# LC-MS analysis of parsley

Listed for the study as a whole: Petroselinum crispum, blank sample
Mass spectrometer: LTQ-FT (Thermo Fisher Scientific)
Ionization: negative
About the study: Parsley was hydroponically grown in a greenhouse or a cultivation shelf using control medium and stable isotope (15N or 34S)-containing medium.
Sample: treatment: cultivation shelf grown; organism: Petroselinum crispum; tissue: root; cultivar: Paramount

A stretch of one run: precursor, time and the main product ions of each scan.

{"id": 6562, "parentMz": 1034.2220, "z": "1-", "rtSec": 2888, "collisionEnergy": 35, "ms2": [[294.1516, 999], [383.9111, 470], [605.1823, 124], [820.8284, 955], [989.5483, 580], [1013.9282, 420]]}

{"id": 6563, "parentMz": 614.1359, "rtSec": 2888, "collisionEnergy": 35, "ms2": [[199.0524, 95], [218.0347, 115], [218.9773, 61], [225.0708, 62], [229.2487, 264], [235.2249, 178], [253.0359, 243], [275.3185, 170], [282.0323, 81], [304.9694, 120], [337.1257, 64], [354.9652, 72], [413.3671, 183], [417.3926, 185], [423.3226, 117], [427.4194, 45], [437.3839, 984], [445.3917, 999], [448.1077, 176], [455.0511, 33], [457.3573, 469], [507.3275, 262], [513.5496, 106], [553.4226, 409], [595.5688, 508], [596.5220, 384]]}

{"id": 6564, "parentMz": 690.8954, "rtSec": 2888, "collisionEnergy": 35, "ms2": [[297.0416, 999], [311.2452, 573], [514.2059, 212], [515.3643, 525], [553.3097, 636], [585.2827, 127], [610.2787, 164], [617.4433, 316], [647.0272, 802], [672.2786, 353], [673.1578, 405]]}

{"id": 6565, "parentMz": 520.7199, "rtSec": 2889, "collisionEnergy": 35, "ms2": [[199.0008, 999], [339.3353, 130], [354.0681, 409], [355.0527, 413], [370.2646, 315], [388.2589, 176], [461.3049, 623], [492.2295, 696], [493.1758, 581], [498.2252, 116], [503.7000, 304], [506.6584, 394]]}

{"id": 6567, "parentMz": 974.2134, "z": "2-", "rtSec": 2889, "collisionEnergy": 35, "ms2": [[290.5056, 390], [323.3056, 245], [584.1992, 342], [594.3425, 185], [606.1984, 257], [607.3386, 270], [611.2007, 228], [628.5535, 165], [649.7106, 188], [683.2599, 406], [761.9622, 188], [794.3945, 412], [811.7646, 323], [888.2668, 139], [930.7161, 85], [956.1157, 999]]}

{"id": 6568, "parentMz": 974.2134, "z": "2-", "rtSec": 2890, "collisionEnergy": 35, "ms2": [[605.2784, 999], [648.6386, 83], [701.9556, 88], [930.5788, 76], [956.0471, 46], [1255.3226, 83], [1298.2280, 119], [1299.0497, 999]]}

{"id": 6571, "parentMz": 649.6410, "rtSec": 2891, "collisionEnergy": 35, "ms2": [[605.2606, 999]]}

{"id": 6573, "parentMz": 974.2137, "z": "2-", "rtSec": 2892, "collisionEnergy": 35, "ms2": [[615.0049, 999], [632.1915, 225], [650.6165, 95], [684.2867, 295], [700.2834, 482], [715.3787, 207], [852.1100, 582], [857.4839, 196], [913.9235, 295], [942.5166, 115], [943.5169, 260], [954.9722, 448]]}

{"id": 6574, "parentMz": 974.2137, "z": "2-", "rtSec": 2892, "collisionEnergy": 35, "ms2": [[369.2008, 101], [605.2795, 999], [649.1503, 166], [811.7593, 66], [874.1134, 36], [1298.8483, 635]]}

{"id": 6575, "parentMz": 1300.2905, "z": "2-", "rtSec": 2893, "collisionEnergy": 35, "ms2": [[605.2845, 398], [648.2520, 91], [1210.8202, 999]]}

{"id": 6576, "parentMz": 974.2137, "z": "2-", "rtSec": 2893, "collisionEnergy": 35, "ms2": [[563.0735, 36], [605.1600, 999], [606.2794, 266], [648.9155, 362], [649.7870, 31], [779.5483, 33], [931.4554, 63], [955.6094, 41], [1211.7068, 32], [1255.6348, 42], [1256.2509, 32], [1298.6654, 401], [1300.0260, 934]]}

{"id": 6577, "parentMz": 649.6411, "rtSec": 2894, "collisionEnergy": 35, "ms2": [[605.2492, 999]]}

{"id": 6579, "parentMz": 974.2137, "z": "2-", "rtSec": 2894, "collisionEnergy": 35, "ms2": [[605.2293, 999], [606.2744, 427], [648.8209, 204], [649.8431, 93], [957.3696, 32], [1254.7876, 101], [1255.4309, 35], [1256.0637, 80], [1298.9594, 645], [1300.0450, 821]]}

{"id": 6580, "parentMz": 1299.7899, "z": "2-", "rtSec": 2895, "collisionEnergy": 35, "ms2": [[605.2769, 999], [648.9622, 68], [1210.9075, 37], [1255.1196, 178]]}

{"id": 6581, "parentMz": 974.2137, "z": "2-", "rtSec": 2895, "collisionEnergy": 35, "ms2": [[325.4467, 221], [457.1257, 106], [545.3143, 32], [563.4841, 38], [605.1771, 999], [606.2845, 455], [607.4258, 138], [649.0921, 115], [650.4180, 81], [745.7717, 43], [813.7225, 69], [888.1522, 33], [927.1693, 58], [939.7221, 39], [945.4084, 71], [957.5270, 55], [958.4988, 40], [1254.8103, 65], [1256.8647, 157], [1298.9058, 158], [1299.8999, 359], [1301.0112, 414]]}

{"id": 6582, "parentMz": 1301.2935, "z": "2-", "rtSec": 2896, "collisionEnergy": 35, "ms2": [[563.5709, 86], [605.1378, 104], [606.3999, 409], [1048.9685, 86], [1084.3074, 999], [1257.6859, 103]]}

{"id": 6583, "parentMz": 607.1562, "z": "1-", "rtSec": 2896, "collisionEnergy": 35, "ms2": [[269.0634, 868], [270.0911, 999], [271.1783, 206], [311.0828, 32], [312.1584, 50], [444.1779, 92], [473.3358, 113], [474.2309, 452], [475.3112, 173], [545.3116, 53], [546.2379, 534], [547.2852, 262], [563.3737, 97], [564.2925, 901], [565.3497, 440]]}

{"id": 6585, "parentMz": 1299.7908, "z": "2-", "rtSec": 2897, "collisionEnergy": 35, "ms2": [[605.2865, 999], [1210.1340, 91], [1211.3232, 44], [1213.0178, 105]]}

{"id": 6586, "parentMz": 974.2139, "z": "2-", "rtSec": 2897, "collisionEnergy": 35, "ms2": [[325.2712, 683], [394.1548, 153], [527.5768, 117], [551.6243, 79], [564.3633, 93], [605.3231, 639], [606.3536, 999], [611.2604, 122], [613.6711, 226], [648.9995, 398], [653.5834, 283], [701.8320, 65], [705.5145, 190], [811.4434, 256], [813.3561, 125], [841.4182, 159], [880.7087, 147], [882.9450, 91], [916.2417, 175], [920.9730, 344], [931.0529, 148], [931.6855, 615], [945.8043, 329], [957.3843, 299], [959.3367, 327], [1257.0945, 75], [1299.2269, 136], [1300.0530, 524], [1301.0143, 390], [1346.1769, 830]]}

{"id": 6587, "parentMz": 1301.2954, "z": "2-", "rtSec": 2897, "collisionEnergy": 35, "ms2": [[605.2029, 426], [606.0546, 198], [1166.5386, 999], [1238.2643, 266]]}

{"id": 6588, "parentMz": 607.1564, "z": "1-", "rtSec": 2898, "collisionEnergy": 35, "ms2": [[269.0547, 997], [270.0915, 878], [271.1669, 179], [311.1107, 38], [312.1216, 47], [444.1829, 81], [473.2587, 111], [474.2238, 425], [475.3169, 159], [545.3860, 75], [546.2571, 583], [547.3152, 203], [563.4085, 117], [564.2746, 999], [565.2513, 351]]}

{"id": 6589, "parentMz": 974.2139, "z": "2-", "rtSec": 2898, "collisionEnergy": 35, "ms2": [[307.7815, 98], [325.1401, 380], [600.9853, 321], [605.4301, 887], [607.5671, 750], [625.3705, 999], [650.1241, 250], [703.6021, 75], [794.2859, 137], [799.4630, 516], [823.2462, 411], [828.2252, 268], [829.4533, 455], [915.4152, 105], [916.0591, 477], [932.5424, 383], [939.4712, 152], [940.5244, 243], [954.0760, 230], [957.4277, 448], [1111.8247, 980], [1300.3097, 140], [1301.0568, 427], [1302.0089, 869]]}

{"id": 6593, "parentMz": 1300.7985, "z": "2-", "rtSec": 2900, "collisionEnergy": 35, "ms2": [[473.2910, 30], [564.2358, 31], [605.2149, 999], [606.2881, 919], [648.5673, 69], [649.9115, 51], [1211.9076, 226], [1255.7938, 191]]}

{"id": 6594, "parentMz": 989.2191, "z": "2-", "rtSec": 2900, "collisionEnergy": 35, "ms2": [[473.4594, 122], [475.2597, 213], [489.3168, 32], [572.2552, 74], [601.2798, 55], [605.2693, 732], [606.3685, 999], [635.2181, 60], [648.6625, 107], [649.4485, 107], [651.2841, 86], [652.5782, 118], [665.5001, 80], [677.3224, 44], [683.0487, 127], [713.3522, 134], [716.6182, 72], [739.4596, 103], [746.3901, 90], [769.1130, 153], [775.2307, 206], [785.2059, 181], [800.2437, 40], [808.5602, 69], [827.3463, 59], [903.2223, 92], [925.0321, 69], [945.4966, 250], [953.2831, 133], [959.6107, 49], [971.3513, 430], [1284.1917, 85], [1671.5385, 60]]}

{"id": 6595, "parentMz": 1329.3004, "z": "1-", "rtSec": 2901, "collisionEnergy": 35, "ms2": [[972.3495, 999], [1168.0142, 118], [1308.0376, 181]]}

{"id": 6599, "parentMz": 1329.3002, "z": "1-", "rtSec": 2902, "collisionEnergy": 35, "ms2": [[601.3669, 625], [915.1234, 541], [1124.3320, 999], [1140.2363, 418]]}

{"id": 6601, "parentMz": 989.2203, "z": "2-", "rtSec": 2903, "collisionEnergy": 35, "ms2": [[339.2258, 43], [577.7027, 51], [583.5394, 222], [605.3663, 988], [606.2907, 641], [623.2630, 74], [635.2881, 138], [648.9765, 179], [649.8586, 144], [669.1625, 152], [671.4045, 100], [681.0901, 50], [705.4045, 87], [730.5092, 135], [739.2673, 76], [782.1843, 90], [791.7253, 41], [827.2568, 181], [828.5966, 238], [859.6195, 43], [860.5575, 77], [885.6997, 205], [925.1425, 170], [930.4069, 144], [944.3799, 190], [945.4078, 999], [951.6904, 303], [953.3820, 42], [965.0281, 63], [971.4275, 399], [972.3291, 80], [1239.9635, 68], [1297.1857, 127], [1298.2162, 156], [1299.0408, 267], [1328.9276, 183]]}

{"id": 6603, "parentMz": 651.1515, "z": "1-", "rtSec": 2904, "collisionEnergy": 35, "ms2": [[605.5639, 179], [606.3256, 999], [607.2820, 946], [632.4015, 72]]}

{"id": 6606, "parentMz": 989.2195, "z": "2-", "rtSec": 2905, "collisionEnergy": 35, "ms2": [[306.0751, 56], [403.3488, 71], [419.3157, 103], [489.2531, 90], [490.5402, 75], [519.1252, 104], [547.9642, 119], [582.2638, 74], [605.2783, 806], [649.0961, 115], [649.9633, 53], [670.3835, 639], [691.5671, 92], [704.3109, 56], [738.2374, 82], [760.4202, 117], [764.6901, 113], [812.4058, 66], [827.2579, 173], [830.7957, 56], [855.4283, 59], [859.3262, 227], [870.1332, 83], [900.7439, 75], [923.0338, 95], [926.4512, 79], [931.3331, 56], [940.3923, 69], [944.5728, 999], [945.4053, 185], [957.5632, 47], [970.4110, 244], [971.4623, 99], [1197.6338, 69], [1300.9541, 132], [1328.3407, 170]]}

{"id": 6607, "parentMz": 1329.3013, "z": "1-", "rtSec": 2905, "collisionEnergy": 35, "ms2": [[605.1681, 999], [1095.3506, 147], [1240.9185, 426], [1258.3668, 227]]}

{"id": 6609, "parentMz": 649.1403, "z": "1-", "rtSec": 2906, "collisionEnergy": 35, "ms2": [[605.2797, 999]]}

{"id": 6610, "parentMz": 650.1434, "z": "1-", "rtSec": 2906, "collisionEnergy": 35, "ms2": [[605.2499, 999], [606.2324, 215]]}

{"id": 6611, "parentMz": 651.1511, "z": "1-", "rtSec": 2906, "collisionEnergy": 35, "ms2": [[291.2742, 35], [315.2640, 43], [475.0315, 31], [573.5581, 34], [605.3829, 159], [606.2938, 206], [607.2949, 999], [618.7943, 38], [628.9293, 38]]}

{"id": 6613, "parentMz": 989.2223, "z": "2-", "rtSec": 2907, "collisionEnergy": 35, "ms2": [[306.1468, 132], [431.3483, 225], [578.9535, 158], [605.2870, 874], [639.5496, 192], [649.0504, 313], [661.3524, 264], [663.3668, 161], [670.4098, 294], [671.5214, 178], [676.8399, 169], [679.4024, 327], [681.4836, 527], [704.2531, 286], [722.2634, 214], [751.8409, 142], [792.4900, 162], [808.4785, 147], [812.5889, 303], [826.1989, 347], [827.8083, 251], [859.4929, 144], [860.2190, 192], [884.8169, 301], [900.3201, 414], [902.4642, 137], [927.1357, 161], [941.7052, 342], [942.6248, 195], [944.3153, 999], [945.2554, 327], [970.4570, 488], [971.2734, 203], [1326.0494, 164], [1328.0619, 146], [1359.9481, 147]]}

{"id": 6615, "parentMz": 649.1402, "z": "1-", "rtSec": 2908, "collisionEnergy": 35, "ms2": [[605.2395, 999]]}

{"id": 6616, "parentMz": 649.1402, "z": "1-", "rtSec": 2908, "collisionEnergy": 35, "ms2": [[605.5457, 183], [606.3575, 999], [631.6318, 133]]}

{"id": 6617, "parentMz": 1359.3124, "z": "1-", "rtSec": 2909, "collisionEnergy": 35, "ms2": [[1047.2056, 242], [1151.4464, 999], [1179.0126, 398]]}

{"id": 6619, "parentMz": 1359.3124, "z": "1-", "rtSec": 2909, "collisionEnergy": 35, "ms2": [[722.0772, 417], [1034.5575, 638], [1151.1814, 245], [1330.3730, 999]]}

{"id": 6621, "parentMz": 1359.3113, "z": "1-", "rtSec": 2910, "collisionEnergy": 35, "ms2": [[1134.3794, 999], [1197.1021, 826], [1315.7582, 145]]}

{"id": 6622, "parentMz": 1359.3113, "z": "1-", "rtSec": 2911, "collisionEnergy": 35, "ms2": [[1000.3428, 372], [1152.4944, 982], [1197.6748, 999]]}
